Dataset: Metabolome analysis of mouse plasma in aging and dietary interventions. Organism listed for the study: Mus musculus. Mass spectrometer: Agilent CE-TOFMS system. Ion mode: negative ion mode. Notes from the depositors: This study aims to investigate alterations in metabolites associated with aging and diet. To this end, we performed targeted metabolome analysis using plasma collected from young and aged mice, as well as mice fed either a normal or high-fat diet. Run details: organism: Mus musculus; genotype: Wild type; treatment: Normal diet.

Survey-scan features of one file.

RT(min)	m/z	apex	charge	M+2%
24.12	94.016	4.5e3	-	-
24.12	58.673	4.2e3	-	-
24.12	121.143	2.7e3	-	-
24.12	60.872	2.5e3	-	-
24.12	65.997	1.4e3	-	-
24.13	92.369	2.7e3	-	-
24.13	61.381	2.0e3	-	-
24.13	150.048	1.4e3	-	-
24.14	92.548	1.9e3	-	-
24.17	92.392	2.7e3	-	-
24.17	61.472	1.8e3	-	-
24.18	58.754	4.1e3	-	-
24.19	120.920	2.6e3	-	-
24.19	144.991	2.3e3	-	-
24.19	121.201	2.3e3	-	-
24.20	121.586	1.6e3	-	-
24.21	58.887	4.1e3	-	-
24.21	123.989	1.7e3	-	-
24.21	62.988	1.4e3	-	-
24.21	696.024	1.3e3	-	-
24.22	119.988	5.9e3	-	-
24.22	61.518	1.8e3	-	-
24.23	61.948	1.3e3	-	-
24.25	120.677	3.2e3	-	-
24.25	194.989	3.0e3	-	-
24.27	60.890	2.7e3	-	-
24.27	121.252	2.1e3	-	-
24.27	118.394	1.9e3	-	-
24.28	59.850	8.9e3	-	-
24.28	58.660	3.9e3	-	-
24.29	92.503	2.0e3	-	-
24.29	92.542	2.0e3	-	-
24.29	121.714	1.4e3	-	-
24.30	60.239	6.3e3	-	-
24.30	120.370	4.5e3	-	-
24.30	120.939	2.4e3	-	-
24.30	61.929	1.3e3	-	-
24.31	58.600	3.5e3	-	-
24.31	144.995	2.2e3	-	-
24.31	65.998	1.5e3	-	-
24.32	94.015	4.4e3	-	-
24.32	118.927	1.7e3	-	-
24.32	150.043	1.3e3	-	-
24.33	58.794	4.2e3	-	-
24.37	60.872	2.5e3	-	-
24.37	121.214	2.2e3	-	-
24.37	121.271	2.2e3	-	-
24.37	118.312	1.9e3	-	-
24.37	61.897	1.4e3	-	-
24.38	59.913	8.0e3	-	-
24.38	60.464	4.1e3	-	-
24.40	121.457	1.7e3	-	-
24.40	123.994	1.7e3	-	-
24.41	60.795	3.0e3	-	-
24.43	119.930	6.9e3	-	-
24.44	59.886	8.3e3	-	-
24.44	144.991	2.4e3	-	-
24.47	144.995	2.3e3	-	-
24.47	124.039	1.6e3	-	-
24.48	92.425	2.5e3	-	-
24.50	120.173	7.3e3	-	-
24.50	118.742	1.5e3	-	-
24.51	77.024	3.1e3	-	-
24.51	60.799	2.8e3	-	-
24.52	60.854	2.6e3	-	-
24.53	65.999	1.4e3	-	-
24.54	118.375	1.9e3	-	-
24.54	106.021	1.8e3	-	-
24.54	150.043	1.3e3	-	-
24.55	60.129	8.9e3	-	-
24.55	118.729	1.8e3	-	-
24.58	94.996	1.9e3	-	-
24.58	61.381	1.9e3	-	-
24.59	61.317	2.0e3	-	-
24.59	61.427	1.8e3	-	-
24.61	92.436	2.8e3	-	-
24.62	144.991	2.5e3	-	-
24.62	118.932	1.7e3	-	-
24.62	73.028	1.4e3	-	-
24.63	120.753	2.9e3	-	-
24.63	89.024	1.3e3	-	-
24.66	194.984	2.7e3	-	-
24.66	61.327	2.0e3	-	-
24.66	61.454	1.8e3	-	-
24.67	60.121	9.0e3	-	-
24.67	61.627	1.6e3	-	-
24.68	119.930	6.7e3	-	-
24.69	61.344	2.0e3	-	-
24.70	94.015	4.3e3	-	-
24.70	92.576	1.7e3	-	-
24.72	60.143	7.4e3	-	-
24.72	61.902	1.3e3	-	-
24.74	77.996	4.2e3	-	-
24.76	58.941	4.6e3	-	-
24.76	94.018	4.0e3	-	-
24.78	123.991	1.6e3	-	-
24.79	58.976	4.3e3	-	-
24.79	61.126	2.6e3	-	-
24.79	58.510	2.6e3	-	-
24.81	60.184	6.4e3	-	-
